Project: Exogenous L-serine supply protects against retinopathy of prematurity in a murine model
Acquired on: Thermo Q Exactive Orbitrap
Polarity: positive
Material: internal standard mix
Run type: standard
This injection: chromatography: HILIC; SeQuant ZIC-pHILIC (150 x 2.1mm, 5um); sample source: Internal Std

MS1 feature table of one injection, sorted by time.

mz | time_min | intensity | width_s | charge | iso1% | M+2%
93.0406 | 2.95 | 2.7e4 | 45 | - | - | -
88.4584 | 2.95 | 2.5e4 | 12 | - | - | -
130.0682 | 2.95 | 2.4e4 | 16 | - | - | -
629.0398 | 2.95 | 2.4e4 | 15 | - | - | -
224.9565 | 2.95 | 2.3e4 | 11 | - | - | -
558.4197 | 2.98 | 5.6e4 | 9 | - | - | -
262.1428 | 2.98 | 5.5e4 | 11 | - | - | -
209.1527 | 2.98 | 5.5e4 | 15 | - | - | -
295.1892 | 2.98 | 5.3e4 | 9 | - | - | -
255.0069 | 2.98 | 5.2e4 | 5 | - | - | -
196.9363 | 2.98 | 5.1e4 | 8 | - | - | -
297.1686 | 2.98 | 4.8e4 | 8 | - | - | -
326.1948 | 2.98 | 4.8e4 | 12 | - | - | -
256.1686 | 2.98 | 4.8e4 | 9 | - | - | -
193.1579 | 2.98 | 4.7e4 | 13 | - | - | -
250.9991 | 2.98 | 4.6e4 | 12 | - | - | -
198.1844 | 2.98 | 4.6e4 | 15 | - | - | -
217.1213 | 2.98 | 4.5e4 | 6 | - | - | -
84.6733 | 2.98 | 4.4e4 | 14 | - | - | -
88.4573 | 2.98 | 4.1e4 | 8 | - | - | -
69.8925 | 2.98 | 3.9e4 | 7 | - | - | -
273.9766 | 2.98 | 3.6e4 | 10 | - | - | -
343.0642 | 2.98 | 3.4e4 | 12 | - | - | -
100.6457 | 2.98 | 2.9e4 | 9 | - | - | -
105.0700 | 2.98 | 2.6e4 | 24 | - | - | -
184.9184 | 2.98 | 2.2e4 | 10 | - | - | -
393.4281 | 2.98 | 2.2e4 | 11 | - | - | -
156.0763 | 2.98 | 1.9e4 | 14 | - | - | -
122.0091 | 3.01 | 5.2e4 | 13 | - | - | -
72.0449 | 3.01 | 4.6e4 | 14 | - | - | -
123.0439 | 3.01 | 4.5e4 | 10 | - | - | -
265.1788 | 3.01 | 4.5e4 | 7 | - | - | -
163.1110 | 3.01 | 4.1e4 | 6 | - | - | -
161.0195 | 3.01 | 4.0e4 | 12 | - | - | -
211.1684 | 3.01 | 3.9e4 | 11 | - | - | -
192.1374 | 3.01 | 3.7e4 | 6 | - | - | -
193.1216 | 3.01 | 3.7e4 | 15 | - | - | -
209.1164 | 3.01 | 3.3e4 | 10 | - | - | -
287.9919 | 3.01 | 3.2e4 | 9 | - | - | -
123.1167 | 3.01 | 2.7e4 | 14 | - | - | -
